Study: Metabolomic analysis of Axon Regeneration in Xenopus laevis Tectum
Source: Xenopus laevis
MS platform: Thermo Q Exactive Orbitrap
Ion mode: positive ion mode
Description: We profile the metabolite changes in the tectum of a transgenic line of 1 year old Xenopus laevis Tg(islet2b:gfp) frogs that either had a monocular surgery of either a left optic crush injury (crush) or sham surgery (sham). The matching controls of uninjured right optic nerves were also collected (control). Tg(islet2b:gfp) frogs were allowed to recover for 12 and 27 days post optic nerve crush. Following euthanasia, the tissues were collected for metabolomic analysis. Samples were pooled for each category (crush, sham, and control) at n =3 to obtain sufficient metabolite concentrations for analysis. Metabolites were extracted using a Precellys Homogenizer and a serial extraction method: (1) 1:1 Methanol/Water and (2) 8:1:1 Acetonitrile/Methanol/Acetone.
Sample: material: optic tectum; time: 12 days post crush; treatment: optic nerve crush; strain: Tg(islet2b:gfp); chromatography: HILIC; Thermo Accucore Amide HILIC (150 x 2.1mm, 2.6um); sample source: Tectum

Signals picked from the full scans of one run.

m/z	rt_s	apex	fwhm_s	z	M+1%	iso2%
212.1487	199	2.2e5	6	-	-	-
378.1969	199	2.2e5	6	-	-	-
217.1041	199	2.2e5	6	-	-	-
155.1175	199	2.1e5	6	-	-	-
785.4913	199	2.1e5	7	1	21	-
118.1226	199	2.1e5	7	-	-	-
704.5204	199	2.0e5	6	1	33	-
312.2887	199	1.9e5	7	-	-	-
81.3937	199	1.9e5	7	-	-	-
270.2783	199	1.9e5	4	-	-	-
376.3561	199	1.9e5	7	-	-	-
305.1561	199	1.9e5	8	-	-	-
119.0853	199	1.8e5	7	-	-	-
202.1796	199	1.8e5	6	-	-	-
488.3566	199	1.7e5	7	1	28	-
242.2835	199	1.7e5	7	-	-	-
326.3771	199	1.6e5	7	1	36	-
366.2911	199	1.6e5	7	-	-	-
787.6019	199	1.6e5	6	1	29	-
273.1664	199	1.5e5	8	-	-	-
208.1174	199	1.5e5	6	-	-	-
718.5725	199	1.5e5	9	1	48	-
127.1228	199	1.5e5	6	-	-	-
195.1222	199	1.5e5	7	-	-	-
270.3146	199	1.4e5	6	-	-	-
159.0274	199	1.4e5	7	-	-	-
261.1300	199	1.4e5	9	-	-	-
706.5364	199	1.4e5	6	-	-	-
388.3197	199	1.4e5	6	-	-	-
818.6036	199	1.4e5	7	1	53	-
606.3675	199	1.4e5	6	-	-	-
937.4951	199	1.3e5	10	1	48	-
256.2992	206	1.7e6	4	1	18	-
248.2214	206	1.6e6	4	1	13	-
298.3097	206	1.5e6	4	1	16	6
533.3392	206	1.4e6	4	2	49	-
182.1033	206	1.3e6	4	-	-	-
279.0926	206	1.1e6	4	1	21	-
102.0916	206	1.1e6	4	-	-	-
300.3253	206	1.1e6	4	1	19	-
95.0607	206	1.0e6	4	-	-	-
346.3095	206	9.9e5	4	1	25	-
81.0452	206	9.7e5	4	1	4	-
511.3263	206	8.3e5	4	2	50	-
123.0790	206	7.7e5	4	1	7	-
141.1383	206	7.2e5	4	1	10	-
130.1589	206	7.0e5	4	1	8	-
154.0720	206	6.8e5	4	-	-	-
113.1074	206	6.3e5	4	-	-	-
960.5923	206	6.0e5	4	1	50	15
136.0616	206	5.6e5	4	-	-	-
125.1072	206	5.4e5	4	-	-	-
75.1003	206	5.1e5	4	-	-	-
195.1488	206	5.0e5	4	1	11	-
102.1280	206	5.0e5	4	1	7	-
271.2737	206	4.8e5	4	1	20	-
489.3131	206	4.6e5	4	-	-	-
101.1157	206	4.5e5	4	-	-	-
318.2914	206	4.4e5	4	1	18	31
114.0663	206	4.4e5	4	-	-	-
916.5662	206	4.3e5	4	1	54	16
285.2893	206	4.1e5	4	1	15	-
314.3045	206	4.1e5	4	1	15	-
139.1227	206	4.0e5	4	-	-	-
299.3049	206	4.0e5	4	1	21	-
200.1656	206	3.9e5	4	-	-	-
344.2269	206	3.8e5	4	1	16	22
79.9902	206	3.8e5	4	-	-	-
272.1849	206	3.7e5	4	1	11	-
84.0642	206	3.7e5	4	-	-	-
746.6040	206	3.6e5	4	1	43	9
233.2007	206	3.6e5	4	-	-	-
348.3252	206	3.6e5	4	1	22	-
374.3408	206	3.5e5	4	1	29	-
324.1503	206	3.5e5	4	-	-	-
872.5401	206	3.5e5	4	1	39	10
146.1173	206	3.4e5	4	-	-	-
97.0763	206	3.2e5	4	-	-	-
432.2792	206	3.2e5	4	-	-	-
388.2530	206	3.2e5	4	1	27	-
300.2009	206	3.2e5	4	-	-	-
219.1487	206	3.1e5	4	-	-	-
88.1125	206	3.1e5	4	-	-	-
87.0921	206	3.0e5	4	-	-	-
313.3204	206	3.0e5	4	1	24	-
111.0918	206	2.9e5	4	-	-	-
476.3054	206	2.9e5	4	-	-	-
236.1501	206	2.8e5	4	-	-	-
210.1484	206	2.7e5	4	-	-	-
467.3001	206	2.7e5	4	2	42	-
228.2681	206	2.7e5	4	-	-	-
520.3315	206	2.7e5	4	-	-	-
348.2095	206	2.6e5	4	1	25	-
105.1105	206	2.6e5	5	-	-	-
202.1797	206	2.5e5	4	-	-	-
352.1815	206	2.5e5	4	-	-	-
102.0552	206	2.4e5	4	-	-	-
256.1748	206	2.4e5	4	-	-	-
69.0452	206	2.4e5	4	-	-	-
182.1900	206	2.4e5	4	-	-	-
